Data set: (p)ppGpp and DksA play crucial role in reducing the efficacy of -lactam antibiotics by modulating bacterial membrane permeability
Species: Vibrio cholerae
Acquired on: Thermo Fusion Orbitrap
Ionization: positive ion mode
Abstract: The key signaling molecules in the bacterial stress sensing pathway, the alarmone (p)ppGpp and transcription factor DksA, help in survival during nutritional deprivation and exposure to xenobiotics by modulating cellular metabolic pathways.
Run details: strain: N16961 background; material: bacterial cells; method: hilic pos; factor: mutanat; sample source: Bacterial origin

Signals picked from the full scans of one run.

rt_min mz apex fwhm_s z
7.46 882.955 6.7e4 9 -
7.46 464.953 6.4e4 5 -
7.46 532.979 6.2e4 7 -
7.46 598.969 5.9e4 7 -
7.46 187.019 5.0e4 12 -
7.46 105.003 4.0e4 23 -
7.49 132.905 6.6e4 5 -
7.49 129.957 4.0e4 24 -
7.49 260.928 3.8e4 5 -
7.49 244.960 2.7e4 5 -
7.52 332.895 6.5e4 7 -
7.52 356.913 4.7e4 5 -
7.52 226.931 3.5e4 9 -
7.52 186.912 3.3e4 11 -
7.52 294.874 2.9e4 7 -
7.52 262.982 2.4e4 11 -
7.52 284.889 2.3e4 18 -
7.55 226.905 7.1e4 9 -
7.55 308.850 5.2e4 14 -
7.55 146.926 5.0e4 12 -
7.55 334.874 4.4e4 7 -
7.55 258.936 3.2e4 9 -
7.55 180.978 2.2e4 30 -
7.55 348.843 2.2e4 9 -
7.55 418.857 2.0e4 7 -
7.55 282.897 1.9e4 12 -
7.55 502.839 1.7e4 5 -
7.55 480.857 1.6e4 7 -
7.55 228.902 1.6e4 9 -
7.55 268.902 1.4e4 9 -
7.55 542.858 1.3e4 7 -
7.55 350.835 1.2e4 9 -
7.55 396.875 1.1e4 9 -
7.55 396.849 1.1e4 7 -
7.55 476.815 1.0e4 9 -
7.55 246.868 9.3e3 11 -
7.55 352.832 7.6e3 9 -
7.58 242.879 4.8e4 18 -
7.58 415.212 3.1e4 204 -
7.58 310.848 2.0e4 11 -
